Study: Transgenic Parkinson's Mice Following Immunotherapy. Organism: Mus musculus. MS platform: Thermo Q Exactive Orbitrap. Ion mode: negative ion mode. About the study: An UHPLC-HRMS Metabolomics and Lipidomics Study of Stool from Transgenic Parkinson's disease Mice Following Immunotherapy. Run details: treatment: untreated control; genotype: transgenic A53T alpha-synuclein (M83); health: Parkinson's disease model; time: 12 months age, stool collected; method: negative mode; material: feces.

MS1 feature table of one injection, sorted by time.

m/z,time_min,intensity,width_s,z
641.854,0.60,1.5e4,3,-
641.215,0.61,5.8e4,6,-
413.851,0.61,5.1e4,38,-
335.836,0.61,4.8e4,22,-
255.861,0.61,4.3e4,6,-
286.958,0.61,3.2e4,14,-
806.142,0.61,2.8e4,5,-
567.832,0.61,2.6e4,5,-
274.828,0.61,2.4e4,7,-
376.928,0.61,2.4e4,2,-
942.119,0.61,2.3e4,6,-
269.213,0.61,2.2e4,27,-
281.861,0.61,2.1e4,3,-
811.810,0.61,1.9e4,2,-
633.823,0.61,1.8e4,3,-
725.891,0.61,1.7e4,6,-
205.840,0.61,1.6e4,4,-
501.918,0.61,1.5e4,3,-
761.821,0.61,1.4e4,2,-
257.857,0.61,6.0e4,7,-
364.937,0.61,4.4e4,19,-
363.942,0.61,4.4e4,16,-
357.000,0.61,3.9e4,10,-
457.258,0.61,3.8e4,7,-
505.897,0.61,3.4e4,7,-
413.889,0.61,3.1e4,9,-
348.859,0.61,2.3e4,17,-
373.929,0.61,1.9e4,2,-
425.991,0.61,1.8e4,7,-
514.926,0.61,1.8e4,13,-
453.903,0.61,1.7e4,2,-
514.135,0.62,3.7e4,5,-
535.301,0.62,3.5e4,7,-
561.316,0.62,2.0e4,7,-
226.990,0.62,1.8e4,4,-
232.987,0.62,1.7e4,18,-
307.937,0.62,1.6e4,2,-
250.847,0.63,6.0e4,14,-
274.961,0.63,3.7e4,14,-
590.307,0.63,2.9e4,9,-
642.219,0.63,2.2e4,4,-
207.837,0.63,1.6e4,4,-
455.242,0.63,3.7e4,7,-
317.952,0.63,3.3e4,14,-
782.567,0.63,2.5e4,2,-
945.137,0.63,2.5e4,7,-
226.967,0.63,2.2e4,38,-
328.904,0.63,2.1e4,32,-
245.853,0.63,1.7e4,6,-
369.276,0.63,1.5e4,3,-
327.867,0.64,3.6e4,21,-
380.924,0.64,2.3e4,14,-
248.920,0.65,4.6e4,3,-
578.870,0.65,2.7e4,6,-
299.919,0.65,2.6e4,34,-
602.181,0.65,2.4e4,3,-
516.132,0.65,2.1e4,5,-
1065.143,0.65,1.9e4,4,-
517.153,0.65,1.6e4,4,-
248.910,0.65,1.5e4,3,-
382.828,0.65,1.5e4,11,-
248.986,0.65,1.4e4,8,-
325.867,0.65,4.0e4,10,-
781.563,0.65,3.5e4,3,-
400.884,0.65,3.5e4,12,-
249.004,0.65,2.1e4,3,-
449.947,0.65,1.8e4,16,-
522.798,0.65,1.8e4,9,-
330.862,0.66,4.3e4,19,-
596.164,0.66,4.0e4,7,1
248.929,0.66,2.5e4,2,-
947.142,0.66,2.2e4,5,-
212.939,0.66,2.0e4,3,-
793.194,0.66,1.9e4,6,-
226.990,0.66,1.8e4,8,-
391.222,0.66,1.8e4,2,-
808.836,0.66,1.7e4,5,-
503.358,0.66,1.5e4,3,-
514.861,0.66,1.4e4,3,-
730.142,0.66,1.3e4,3,-
518.147,0.67,3.7e4,5,-
506.282,0.67,2.8e4,7,-
252.845,0.67,2.3e4,12,-
247.851,0.67,2.1e4,10,-
277.145,0.67,2.0e4,5,-
292.164,0.67,1.7e4,7,-
307.937,0.67,1.6e4,2,-
595.170,0.67,4.5e4,7,-
620.904,0.67,2.2e4,8,-
549.243,0.67,2.0e4,5,-
248.982,0.67,1.9e4,7,-
392.315,0.67,1.8e4,6,-
488.906,0.67,1.8e4,3,-
431.929,0.68,2.2e4,11,-
594.837,0.68,1.8e4,4,-
537.212,0.68,1.6e4,3,-
435.894,0.69,6.3e4,36,-
521.244,0.69,4.5e4,7,1
248.923,0.69,3.3e4,6,-
445.876,0.69,3.1e4,63,-
377.889,0.69,1.9e4,21,-
391.941,0.69,1.9e4,7,-
588.202,0.69,1.3e4,3,-
832.835,0.69,1.3e4,4,-
516.150,0.69,6.2e4,6,-
808.158,0.69,4.7e4,8,1
740.172,0.69,3.1e4,5,1
222.962,0.69,2.8e4,14,-
232.885,0.69,2.3e4,23,-
490.203,0.69,2.1e4,5,-
255.966,0.69,2.0e4,11,-
952.136,0.69,1.9e4,5,-
944.133,0.70,4.0e4,7,-
407.900,0.70,3.5e4,54,-
491.211,0.70,3.4e4,6,-
339.912,0.70,3.0e4,35,-
527.261,0.70,3.0e4,7,-
591.320,0.70,2.6e4,9,-
427.262,0.70,2.1e4,7,-
560.884,0.70,1.8e4,4,-
736.828,0.70,1.7e4,6,-
309.917,0.70,1.4e4,12,-
355.891,0.70,5.8e4,17,-
536.208,0.70,3.8e4,5,-
644.234,0.70,2.8e4,7,-
350.242,0.70,2.7e4,8,-
226.911,0.71,3.9e4,18,-
346.892,0.71,2.6e4,28,-
270.869,0.71,1.8e4,3,-
297.849,0.71,1.5e4,15,-
235.901,0.72,2.1e4,24,-
383.292,0.72,1.7e4,5,-
500.856,0.72,1.5e4,4,-
242.906,0.72,1.4e4,3,-
230.904,0.72,2.3e4,13,-
463.231,0.72,2.2e4,9,-
456.925,0.73,3.2e4,19,-
259.901,0.73,2.4e4,16,-
254.899,0.73,2.3e4,23,-
242.914,0.73,2.0e4,25,-
303.914,0.73,1.6e4,23,-
200.859,0.74,5.4e4,16,-
455.317,0.74,2.9e4,16,-
338.904,0.74,2.2e4,25,-
409.898,0.74,1.8e4,35,-
207.931,0.74,1.6e4,28,-
343.228,0.74,1.4e4,3,-
330.872,0.74,1.3e4,5,-
349.885,0.74,5.2e4,25,-
428.930,0.74,3.8e4,19,-
236.909,0.74,2.2e4,23,-
416.873,0.74,2.0e4,23,-
201.859,0.74,1.5e4,11,-
576.125,0.74,1.3e4,4,-
451.946,0.75,3.2e4,30,-
303.815,0.75,1.8e4,15,-
311.899,0.76,5.2e4,33,-
271.228,0.76,4.0e4,11,-
293.885,0.76,3.5e4,14,-
307.937,0.76,2.2e4,17,-
207.837,0.76,2.2e4,11,-
296.231,0.76,2.2e4,12,-
425.890,0.76,1.6e4,18,-
265.890,0.76,1.3e4,11,-
376.928,0.76,4.0e4,23,-
211.925,0.76,3.4e4,20,-
425.822,0.76,1.7e4,13,-
587.921,0.76,1.7e4,15,-
660.824,0.76,1.4e4,6,-
448.811,0.77,6.2e4,15,1
373.239,0.77,5.4e4,9,-
385.953,0.77,4.2e4,26,-
312.904,0.77,2.3e4,23,-
577.791,0.77,2.1e4,13,-
485.879,0.77,1.9e4,10,-
483.781,0.77,1.7e4,14,-
517.253,0.77,1.7e4,8,-
417.808,0.77,1.7e4,15,-
554.868,0.77,1.6e4,15,-
296.841,0.78,2.2e4,17,-
533.801,0.78,1.8e4,21,-
506.817,0.78,1.6e4,12,-
313.836,0.78,1.5e4,12,-
606.795,0.78,3.5e4,13,-
521.840,0.78,2.2e4,14,-
598.763,0.78,1.5e4,13,-
293.906,0.78,1.4e4,8,-
317.966,0.78,1.3e4,9,-
287.850,0.79,4.3e4,17,-
400.831,0.79,2.4e4,15,-
281.861,0.79,2.2e4,18,-
248.921,0.79,1.9e4,7,-
409.859,0.79,1.8e4,23,-
493.809,0.79,1.7e4,13,-
374.242,0.79,1.5e4,6,-
553.866,0.80,5.7e4,19,-
407.862,0.80,3.7e4,12,-
371.901,0.80,2.5e4,21,-
412.896,0.80,2.1e4,38,-
440.891,0.80,2.0e4,40,-
